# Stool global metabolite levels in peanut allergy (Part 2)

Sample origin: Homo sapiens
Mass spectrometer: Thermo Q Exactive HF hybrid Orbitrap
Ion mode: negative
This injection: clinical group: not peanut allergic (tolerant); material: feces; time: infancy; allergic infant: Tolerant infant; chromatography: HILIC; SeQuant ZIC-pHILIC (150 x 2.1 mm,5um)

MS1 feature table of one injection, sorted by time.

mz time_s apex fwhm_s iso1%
91.003 6 1.5e6 8 -
89.008 6 4.6e5 5 -
174.985 6 2.9e5 7 -
130.086 7 3.5e6 7 3
116.071 7 2.8e6 7 2
281.249 7 2.7e6 7 12
255.233 7 1.3e6 9 13
283.264 7 7.8e5 9 17
161.045 7 7.4e5 7 4
176.071 7 7.4e5 4 6
163.061 7 4.8e5 5 3
125.035 7 4.7e5 11 -
124.040 7 4.2e5 5 -
135.044 7 4.1e5 5 9
96.969 7 3.5e5 9 -
98.024 7 3.1e5 20 -
143.071 7 2.7e5 11 4
112.051 7 2.7e5 5 -
87.044 9 2.3e6 12 2
88.039 9 2.2e6 11 1
101.060 9 2.0e6 11 2
84.008 9 1.7e6 11 1
111.019 9 1.2e6 12 2
73.028 9 1.2e6 12 2
114.055 9 7.0e5 10 -
157.123 9 6.8e5 22 7
102.055 9 5.7e5 8 -
115.076 9 4.4e5 16 4
143.107 10 6.2e5 17 5
91.021 12 2.7e6 168 1
233.166 19 4.1e5 60 -
106.040 69 4.8e5 44 2
93.033 98 3.8e5 159 -
188.939 113 4.5e5 134 -
146.965 121 6.1e5 141 -
166.054 128 5.3e5 147 4
228.932 133 2.5e5 139 2
100.985 136 1.0e6 153 -
166.957 139 2.6e5 151 -
144.975 143 6.6e5 149 -
122.967 148 2.6e5 134 -
94.979 153 1.6e6 161 -
465.304 162 3.4e5 12 29
339.200 164 1.4e6 15 18
481.299 164 5.6e5 17 34
294.619 164 3.7e5 13 35
283.264 167 1.1e7 17 14
311.169 167 7.1e6 13 12
325.184 167 4.4e6 15 17
309.280 167 8.2e5 17 25
294.104 167 6.8e5 17 35
365.164 168 1.4e7 13 13
297.153 168 2.7e6 14 17
327.233 168 2.0e6 17 24
281.333 168 5.6e5 9 22
288.122 168 4.3e5 20 31
255.307 168 3.2e5 14 -
329.248 168 2.6e5 14 25
281.162 170 5.4e5 12 21
279.315 170 4.9e5 19 24
305.248 170 4.5e5 16 26
308.138 170 3.6e5 15 24
255.159 170 3.4e5 22 -
280.124 170 3.2e5 17 -
255.305 170 2.8e5 19 -
279.233 172 8.6e7 16 19
281.248 172 7.5e7 17 19
255.233 172 4.2e7 17 15
277.217 172 6.2e6 16 13
303.233 172 4.9e6 16 16
302.101 172 7.8e5 12 28
301.217 172 5.8e5 16 26
316.135 172 3.9e5 21 24
299.259 174 5.4e7 16 17
227.201 174 3.4e7 14 12
293.212 174 1.9e6 16 20
199.120 174 9.2e5 16 21
253.217 174 8.8e5 16 16
209.085 174 7.3e5 11 -
241.217 174 6.2e5 14 20
279.150 174 6.1e5 11 18
279.318 174 5.7e5 16 -
267.151 174 5.2e5 16 36
281.164 174 4.9e5 12 23
281.335 174 4.9e5 16 -
312.254 174 4.3e5 12 -
497.294 174 3.9e5 17 36
513.289 174 3.7e5 17 37
275.202 174 3.2e5 13 -
361.205 174 3.0e5 14 -
297.243 175 3.7e7 14 13
295.228 175 1.1e7 12 11
309.207 175 5.6e6 16 12
322.275 175 9.4e5 15 20
199.219 175 9.0e5 7 22
279.148 175 6.2e5 19 -
299.165 175 4.3e5 13 -
247.170 175 3.5e5 14 13
411.185 175 3.5e5 10 -
227.139 175 3.3e5 13 -
293.176 175 3.3e5 14 -
335.222 175 3.2e5 18 13
223.170 175 2.9e5 14 -
249.115 175 2.8e5 15 48
225.186 175 2.7e5 14 -
319.227 175 2.6e5 14 -
199.170 177 1.5e8 14 13
257.176 177 6.3e5 15 -
241.181 177 4.6e5 15 -
413.200 177 4.5e5 14 28
307.191 177 4.4e5 15 14
271.228 177 4.4e5 14 -
296.119 177 3.7e5 12 36
299.352 177 3.5e5 19 -
239.165 177 3.4e5 16 -
324.290 177 2.7e5 12 -
297.336 177 2.6e5 18 -
227.263 177 2.6e5 17 -
311.223 179 6.4e6 15 15
239.120 179 6.1e5 15 28
240.128 179 6.0e5 15 29
515.304 179 5.9e5 18 35
247.135 179 4.0e5 17 -
226.050 179 2.8e5 15 -
238.077 181 1.1e6 14 24
325.202 181 8.1e5 18 24
106.040 181 4.3e5 10 -
185.154 181 3.5e5 14 -
323.186 181 3.0e5 16 -
213.086 181 2.6e5 13 37
226.112 182 3.4e7 15 25
171.138 182 2.9e7 13 3
313.238 182 4.2e6 15 15
453.231 182 1.7e6 15 26
315.254 182 1.1e6 15 25
227.110 182 9.5e5 16 31
345.210 182 8.1e5 13 17
266.606 182 5.4e5 14 -
531.300 182 3.8e5 16 33
254.125 182 3.1e5 20 29
213.149 182 3.0e5 13 -
311.187 182 2.6e5 11 -
215.165 182 2.5e5 16 -
227.120 184 3.1e6 15 21
261.115 184 3.0e6 15 23
172.142 184 2.4e6 9 -
274.141 184 2.2e6 13 26
225.104 184 1.5e6 18 24
233.120 184 1.4e6 16 29
255.133 184 9.3e5 18 30
232.112 184 3.4e5 16 -
169.123 184 3.1e5 11 -
223.134 184 3.1e5 11 -
100.985 184 2.8e5 36 -
351.218 184 2.7e5 19 -
171.179 184 2.6e5 13 -
226.173 186 2.9e5 18 21
327.218 188 1.3e6 26 -
157.123 188 1.2e6 12 -
275.149 188 4.4e5 18 -
213.104 192 1.1e6 13 23
225.077 192 3.5e5 14 9
201.113 193 6.6e5 12 11
305.118 193 2.7e5 18 25
143.107 195 3.8e6 12 4
263.130 195 4.6e5 23 26
245.067 195 4.1e5 13 22
245.936 195 2.8e5 13 -
329.234 196 9.1e6 13 14
389.270 196 4.9e6 16 17
234.113 196 2.6e6 6 -
252.572 196 6.5e5 12 19
233.102 197 1.3e6 22 -
225.150 197 1.3e6 12 9
191.071 197 1.1e6 9 7
282.138 197 5.5e5 18 29
331.249 197 5.4e5 12 18
403.270 197 4.3e5 18 22
274.604 197 2.8e5 15 25
449.327 199 3.7e5 15 35
246.075 202 2.2e6 12 16
277.156 202 4.6e5 11 19
253.108 202 4.0e5 11 -
212.096 202 3.9e5 13 24
93.034 202 3.4e5 16 -
233.603 202 3.0e5 21 -
183.102 202 3.0e5 12 -
391.429 202 2.9e5 11 31
391.286 203 5.3e7 15 26
153.019 203 1.9e7 13 4
200.129 203 9.4e6 9 7
129.091 203 2.7e6 9 4
295.156 203 3.8e5 11 -
231.051 203 3.1e5 15 29
445.190 203 3.0e5 14 29
469.226 205 1.5e6 13 22
171.102 205 1.1e6 12 7
235.108 205 1.0e6 8 -
269.112 205 9.0e5 15 36
229.144 205 5.8e5 10 11
253.064 205 3.7e5 13 22
159.102 205 3.7e5 7 -
399.148 205 3.7e5 10 22
141.091 205 2.7e5 12 -
164.978 205 2.7e5 10 -
234.110 206 3.8e7 12 26
199.076 206 5.7e6 12 8
239.129 206 1.9e6 10 10
243.171 206 1.8e6 10 10
199.070 206 9.3e5 10 21
218.085 208 6.2e6 7 4
220.098 208 3.3e6 8 18
294.148 208 8.8e5 12 38
589.303 208 6.4e5 12 36
451.342 208 4.7e5 13 33
221.082 208 3.1e5 16 -
207.066 210 4.8e6 10 8
300.348 210 6.6e5 8 -
235.181 210 5.3e5 9 26
501.322 210 4.0e5 12 25
263.140 210 3.7e5 12 -
437.327 210 3.6e5 16 19
283.146 210 2.6e5 30 41
235.117 212 7.6e7 9 28
182.045 212 3.1e7 9 5
405.265 212 1.3e7 9 20
186.113 212 1.2e7 7 5
471.242 212 4.3e6 11 24
236.115 212 1.8e6 9 28
343.212 212 1.4e6 9 13
129.055 212 1.1e6 9 -
317.150 212 8.6e5 9 -
345.228 212 8.5e5 11 25
254.072 212 7.2e5 11 27
208.128 212 5.6e5 10 27
240.075 212 5.1e5 7 16
149.060 212 5.0e5 13 -
227.129 212 4.6e5 16 -
157.086 212 4.3e5 9 -
241.099 212 4.3e5 9 -
407.134 212 4.3e5 11 -
138.055 212 4.2e5 5 -
407.430 212 4.1e5 11 -
290.136 212 3.3e5 7 22
354.098 212 3.1e5 11 -
243.124 212 3.0e5 9 -
214.093 212 2.8e5 12 -
465.322 212 2.8e5 17 -
271.155 212 2.7e5 7 -
285.170 212 2.6e5 7 -
112.984 213 7.0e8 14 2
407.280 213 9.1e7 9 23
68.995 213 2.4e7 14 1
115.075 213 1.8e7 7 4
174.985 213 1.4e7 12 2
226.978 213 1.1e7 7 3
229.155 213 2.1e6 9 11
206.082 213 2.0e6 9 13
815.567 213 1.5e6 7 50
242.088 213 1.5e6 7 -
330.098 213 1.3e6 7 8
261.124 213 1.1e6 9 9
232.059 213 1.1e6 7 15
242.107 213 1.0e6 20 -
257.130 213 1.0e6 9 -
273.171 213 6.8e5 9 -
309.101 213 5.7e5 7 -
421.260 213 5.4e5 9 -
447.206 213 5.2e5 7 -
235.051 213 5.1e5 11 21
199.088 213 4.7e5 11 -
241.114 213 4.5e5 11 -
521.273 213 4.3e5 5 -
202.128 213 4.1e5 13 -
330.203 213 4.0e5 11 -
300.130 213 3.8e5 7 -
185.118 213 3.8e5 11 -
283.155 213 3.2e5 9 -
483.236 213 3.2e5 7 -
300.193 213 3.2e5 9 -
453.286 213 3.0e5 7 -
215.617 213 2.8e5 7 -
485.185 213 2.7e5 7 -
302.146 213 2.5e5 9 -
173.118 213 2.5e5 7 -
204.069 215 1.5e6 12 -
68.994 215 1.3e6 16 11
225.113 215 6.4e5 16 -
468.247 215 3.2e5 9 -
395.120 215 2.8e5 11 -
303.153 215 2.7e5 10 -
112.962 217 2.6e6 9 8
300.353 217 9.7e5 12 -
150.055 217 6.2e5 12 -
112.997 217 4.4e5 14 -
112.999 217 3.6e5 10 -
69.005 217 3.0e5 15 -
113.007 219 7.0e6 9 -
112.963 221 5.6e6 8 -
113.270 221 5.6e5 10 -
112.700 221 5.1e5 13 -
146.024 221 4.2e5 20 -
381.103 221 4.1e5 18 23
134.006 221 3.1e5 12 -
164.035 221 3.0e5 22 -
250.108 222 2.8e5 17 -
113.007 224 2.9e6 12 -
137.024 225 1.2e6 16 -
127.075 226 8.9e7 34 7
172.097 226 3.8e6 35 -
229.050 226 2.6e5 15 14
131.070 228 2.3e7 33 -
165.055 228 8.9e6 27 5
299.150 228 9.8e5 52 16
127.049 231 1.1e6 12 7
121.029 231 1.1e6 13 7
150.001 233 1.4e6 14 6
102.063 233 5.3e5 11 -
132.074 235 1.0e6 28 -
166.054 235 2.6e5 18 -
165.978 237 2.5e5 16 -
127.101 240 7.3e5 6 -
298.072 240 4.6e5 35 -
127.101 247 5.5e5 8 -
101.078 247 4.1e5 21 -
108.045 249 4.2e5 11 8
109.028 250 3.3e6 13 3
101.041 250 3.8e5 19 -
144.975 251 3.1e5 90 -
113.035 254 5.2e6 18 -
127.102 254 3.4e5 9 -
101.060 256 3.1e7 48 5
135.044 256 2.0e6 37 5
91.054 257 1.4e6 35 -
127.050 261 1.3e6 17 -
215.140 261 3.1e5 62 -
101.078 264 4.0e5 17 5
275.093 269 1.0e6 19 11
161.081 269 9.3e5 33 4
101.041 270 3.3e5 17 5
121.028 271 3.4e6 31 3
149.027 275 1.9e6 30 3
84.008 275 3.7e5 86 -
190.054 276 3.8e6 49 -
158.082 276 2.3e6 38 3
227.140 276 1.2e6 46 7
100.985 276 6.4e5 57 -
219.087 276 3.1e5 50 -
166.054 276 2.8e5 83 3
188.035 276 2.7e5 36 -
118.058 280 6.0e5 24 7
114.935 280 3.6e5 14 -
225.077 284 2.3e6 40 7
188.092 284 5.1e5 41 -
117.055 288 1.5e7 33 -
236.093 288 3.1e5 39 -
176.038 289 3.9e5 35 -
87.029 293 1.3e6 6 -
179.038 293 4.1e5 26 -
87.059 295 2.0e6 6 -
87.029 296 1.7e6 6 8
125.035 298 6.1e6 16 2
151.050 299 4.5e6 20 4
87.029 301 3.5e6 6 4
423.275 301 6.9e5 84 -
113.035 304 8.0e5 10 -
201.124 305 5.9e5 47 14
325.089 305 2.6e5 21 -
195.066 306 1.2e7 32 6
87.029 306 5.2e6 6 6
87.059 306 4.0e6 10 -
113.035 308 8.0e5 8 -
87.030 309 4.8e6 11 6
243.115 309 2.1e6 115 25
100.985 309 3.5e5 19 -
87.059 310 5.6e6 6 -
144.066 310 6.0e5 23 -
213.124 310 4.5e5 52 7
101.060 310 4.4e5 60 -
487.237 310 4.3e5 29 -
129.030 310 2.6e5 13 -
75.044 311 6.5e5 15 -
279.072 315 4.7e5 36 -
87.044 316 4.2e8 31 5
177.022 319 3.0e5 10 -
165.093 319 2.6e5 5 -
87.059 320 5.7e6 14 5
195.029 320 2.6e5 24 -
133.991 321 2.7e5 10 -
85.028 321 2.6e5 9 -
87.030 323 4.4e6 5 -
165.055 324 2.7e7 29 6
87.059 324 5.1e6 7 -
172.110 324 2.7e5 12 30
231.135 325 7.6e5 48 -
147.065 325 6.6e5 28 5
316.082 325 4.6e5 20 -
169.014 325 3.1e5 12 -
87.030 326 3.5e6 5 -
87.029 328 2.6e6 7 -
